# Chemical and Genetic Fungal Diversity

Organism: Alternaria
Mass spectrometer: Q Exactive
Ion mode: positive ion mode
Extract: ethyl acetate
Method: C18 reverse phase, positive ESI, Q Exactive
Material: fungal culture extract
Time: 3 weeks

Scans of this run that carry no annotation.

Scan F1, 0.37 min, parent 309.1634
(127.0723,226)
(136.0615,260)
(139.0723,1000)
(151.0722,716)
(171.0984,181)
(183.0984,187)
(207.0647,31)
(231.0646,22)
(268.1026,24)

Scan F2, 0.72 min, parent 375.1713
(161.0542,252)
(173.0548,20)
(193.0808,66)
(205.0803,1000)
(206.0810,21)
(237.1068,152)
(249.1064,624)
(249.1313,30)
(250.1058,21)
(335.1644,22)
(375.1686,23)

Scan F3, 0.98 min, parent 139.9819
(56.9650,30)
(67.0541,25)
(72.0807,26)
(74.0962,26)
(80.0493,29)
(80.9449,87)
(81.0333,22)
(83.0488,21)
(93.0697,30)
(95.0489,37)
(95.0854,29)
(97.0646,37)
(98.9552,40)
(111.0437,35)
(115.9697,35)
(116.9658,1000)
(117.9656,44)
(121.0282,26)
(123.0435,32)
(139.9818,652)

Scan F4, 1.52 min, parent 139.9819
(56.9649,26)
(67.0542,32)
(80.9448,82)
(83.0488,24)
(93.0696,42)
(95.0489,41)
(95.0852,42)
(97.0645,45)
(98.9552,36)
(111.0436,20)
(115.9697,35)
(116.9658,1000)
(117.9656,54)
(121.0281,35)
(123.0438,24)
(139.9817,628)

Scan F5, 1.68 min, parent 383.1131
(118.0647,29)
(121.0647,26)
(130.0649,24)
(139.0720,35)
(148.0746,68)
(151.0723,85)
(172.0754,37)
(178.0421,33)
(180.0389,40)
(190.0858,92)
(232.0520,29)
(247.0204,85)
(259.0205,199)
(289.0313,836)
(290.0348,196)
(291.0293,129)
(301.0304,1000)
(302.0344,172)
(303.0284,193)
(317.0447,37)
(319.0387,209)
(337.0580,38)

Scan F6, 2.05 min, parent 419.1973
(56.0305,27)
(119.0098,26)
(121.0281,34)
(134.0962,37)
(161.0544,98)
(173.0560,26)
(189.7774,23)
(205.0804,640)
(237.1060,199)
(249.1063,1000)
(352.2295,24)
(419.1971,157)

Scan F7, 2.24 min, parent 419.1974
(161.0544,54)
(193.0803,47)
(205.0803,593)
(237.1062,171)
(249.1064,1000)
(250.1091,56)
(419.1975,191)

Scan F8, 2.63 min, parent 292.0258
(70.9578,45)
(72.9370,27)
(88.9682,23)
(90.9474,22)
(95.0853,24)
(130.0649,30)
(142.9787,54)
(160.9892,37)
(168.9942,89)
(199.0047,26)
(229.0855,43)
(245.0804,31)
(250.9986,51)
(257.0803,127)
(269.0100,1000)
(270.0132,65)
(275.0906,48)
(287.0205,359)
(288.0234,27)
(292.0259,152)

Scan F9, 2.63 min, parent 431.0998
(183.0324,25)
(201.0428,41)
(209.0479,36)
(235.0263,80)
(253.0376,1000)
(254.0410,71)
(271.0481,678)
(272.0516,49)
(276.0533,66)
(431.0998,214)

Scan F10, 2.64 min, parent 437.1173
(137.0594,30)
(187.0705,34)
(199.0341,38)
(231.0600,74)
(241.0441,911)
(242.0479,61)
(253.0377,74)
(257.0594,29)
(259.0550,1000)
(260.0583,60)
(271.0485,50)
(277.0655,104)
(282.0689,29)
(299.0699,25)
(301.0652,82)
(319.0754,29)
(437.1172,114)

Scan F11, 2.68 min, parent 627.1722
(69.9759,52)
(235.0254,65)
(253.0376,1000)
(254.0432,52)
(271.0481,801)
(272.0510,38)
(276.0528,76)
(431.0998,812)
(432.0974,74)

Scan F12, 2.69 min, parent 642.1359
(55.9345,57)
(134.0725,182)
(207.9811,135)
(221.9966,55)
(225.9918,123)
(235.9758,64)
(263.9710,172)
(268.0020,333)
(269.0099,696)
(281.9818,77)
(286.0123,272)
(287.0196,191)
(358.0852,60)
(374.0435,60)
(377.0652,61)
(386.0444,96)
(387.0510,251)
(400.0587,54)
(403.0468,69)
(428.0552,65)
(446.0644,1000)
(447.0698,383)

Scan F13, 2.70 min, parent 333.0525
(70.9577,25)
(142.9785,27)
(168.9942,44)
(250.9984,42)
(269.0099,1000)
(270.0133,68)
(287.0204,314)
(288.0229,21)
(292.0258,242)
(293.0283,21)

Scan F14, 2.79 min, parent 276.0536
(56.9649,43)
(120.0805,143)
(151.0725,44)
(166.0858,63)
(183.0326,44)
(195.0644,55)
(201.0428,72)
(203.0699,89)
(209.0483,71)
(211.0271,103)
(227.0585,45)
(229.0366,43)
(231.0645,179)
(233.0799,67)
(235.0266,99)
(253.0376,1000)
(254.0409,56)
(257.0803,119)
(259.0593,177)
(271.0482,676)
(272.0524,45)
(276.0536,115)

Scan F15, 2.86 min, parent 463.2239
(205.0804,237)
(237.1063,115)
(249.1065,1000)
(250.1097,54)
(463.2242,76)

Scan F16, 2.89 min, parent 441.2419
(139.0726,62)
(151.0723,308)
(153.0879,879)
(165.0879,1000)
(177.0879,59)
(181.0827,187)
(183.0985,642)
(193.0831,20)
(195.0984,961)
(196.1015,57)
(207.0981,44)
(215.1248,68)
(220.0639,42)
(225.1087,47)
(227.1241,166)
(231.0533,124)
(239.1239,37)
(249.0642,59)
(271.0207,24)
(333.1636,44)
(345.1632,305)
(409.2178,46)

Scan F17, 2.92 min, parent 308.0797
(56.9649,25)
(81.0696,26)
(84.9595,812)
(102.9699,167)
(120.9807,53)
(123.0437,24)
(130.0648,28)
(132.0441,413)
(150.0546,634)
(151.0579,24)
(165.0906,108)
(176.0701,30)
(183.1017,43)
(213.0789,47)
(221.0474,29)
(239.0581,94)
(257.0691,97)
(267.0527,154)
(285.0638,1000)
(286.0621,51)
(303.0742,260)
(308.0798,123)

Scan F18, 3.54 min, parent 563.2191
(87.0438,20)
(240.0626,17)
(258.0730,318)
(259.0764,30)
(293.1251,15)
(311.1356,8)
(357.1405,121)
(358.1454,11)
(429.1593,17)
(503.1990,20)
(563.2179,1000)

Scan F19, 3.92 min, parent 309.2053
(69.0698,287)
(81.0697,656)
(93.0697,423)
(95.0854,374)
(107.0853,417)
(109.0645,515)
(119.0852,285)
(121.1010,280)
(123.0437,372)
(123.0801,438)
(125.0958,516)
(133.1007,317)
(135.0801,265)
(139.0386,307)
(153.0907,451)
(165.0902,290)
(181.0492,389)
(183.1012,284)
(219.1372,297)
(273.1843,594)
(291.1951,658)
(309.2042,1000)

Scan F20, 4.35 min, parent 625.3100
(177.0879,62)
(203.1056,46)
(207.0985,83)
(217.0802,417)
(249.1063,975)
(250.1097,49)
(261.1063,282)
(283.1515,39)
(293.1323,158)
(325.1583,34)
(337.1583,1000)
(338.1613,68)
(367.1688,194)
(369.1842,442)
(370.1856,43)
(399.1949,92)
(531.2488,123)
(563.2751,781)
(564.2781,99)
(595.3015,298)
(596.3017,39)
(625.3109,68)

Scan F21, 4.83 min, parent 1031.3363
(83.0488,24)
(111.0437,20)
(180.9914,20)
(190.9757,58)
(208.0022,132)
(231.0184,22)
(232.9861,227)
(250.0127,21)
(250.9963,21)
(273.0172,99)
(293.0070,165)
(300.0279,82)
(311.0172,44)
(333.0380,114)
(360.0487,218)
(401.0754,26)
(420.0696,635)
(421.0729,42)
(460.1009,146)
(547.1330,1000)
(548.1362,84)
(588.1586,32)

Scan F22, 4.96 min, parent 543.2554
(303.1192,382)
(304.1226,29)
(429.1868,1000)
(430.1902,115)
(543.2542,427)

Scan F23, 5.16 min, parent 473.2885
(71.0490,857)
(81.0697,511)
(83.0853,384)
(95.0853,470)
(97.0646,484)
(99.0802,407)
(107.0853,751)
(109.0645,380)
(109.1009,432)
(111.0802,632)
(121.1010,464)
(123.1165,376)
(135.1165,433)
(159.1163,379)
(189.0907,1000)
(229.1216,435)
(231.1374,649)
(235.1316,623)
(281.1529,428)
(437.2673,506)
(455.2783,880)
(473.2919,991)

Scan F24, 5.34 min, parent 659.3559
(134.0962,69)
(162.0908,60)
(163.0722,145)
(177.0878,965)
(178.0921,23)
(190.0854,21)
(207.0983,1000)
(208.1017,47)
(223.1293,53)
(237.1080,34)
(239.1245,70)
(253.1401,99)
(269.1347,55)
(283.1505,357)
(284.1531,23)
(301.1608,77)

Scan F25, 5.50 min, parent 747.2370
(208.0024,581)
(216.9909,165)
(229.0277,192)
(231.0195,138)
(257.0226,146)
(284.0334,157)
(300.0293,145)
(315.0273,95)
(317.0447,90)
(333.0382,97)
(342.0375,178)
(344.0536,374)
(356.0905,1000)
(357.0933,87)
(360.0496,107)
(384.0851,109)
(386.0664,103)
(444.1063,554)
(460.1012,288)
(504.1289,222)
(520.1230,147)
(747.2363,660)

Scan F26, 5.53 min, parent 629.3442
(177.0878,896)
(178.0918,32)
(207.0983,1000)
(208.1015,42)
(253.1400,49)
(269.1347,52)
(283.1505,607)
(284.1535,46)
(301.1609,178)
(315.1763,30)

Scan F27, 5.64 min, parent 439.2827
(69.0697,163)
(71.0491,168)
(71.0854,205)
(81.0697,243)
(83.0853,181)
(95.0853,270)
(99.0802,210)
(107.0853,189)
(109.1010,275)
(111.0801,171)
(121.1008,172)
(123.1164,188)
(173.0957,454)
(189.0906,213)
(194.1172,155)
(211.1439,269)
(265.1578,153)
(267.1734,177)
(281.1535,173)
(283.1692,151)
(421.2730,413)
(439.2862,1000)

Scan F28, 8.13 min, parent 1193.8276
(100.1118,279)
(200.1640,167)
(210.1482,1000)
(211.1516,46)
(228.1587,431)
(229.1621,23)
(328.2106,158)
(428.2628,30)
(455.3098,54)
(555.3615,96)
(682.4600,269)
(683.4633,41)

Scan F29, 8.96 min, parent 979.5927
(203.0519,24)
(259.0778,22)
(306.2780,42)
(347.0932,31)
(365.1038,63)
(421.1299,34)
(537.3016,445)
(538.3049,70)
(575.5010,11)
(699.3522,533)
(700.3555,107)
(817.5391,63)
(818.5427,18)
(979.5918,1000)

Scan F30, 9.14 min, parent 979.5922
(81.0697,12)
(95.0852,11)
(259.0783,11)
(306.2781,66)
(307.2812,10)
(347.0936,25)
(365.1044,13)
(421.1296,12)
(537.3018,448)
(538.3053,59)
(575.5013,13)
(699.3525,521)
(700.3558,97)
(817.5400,62)
(818.5421,16)
(979.5917,1000)
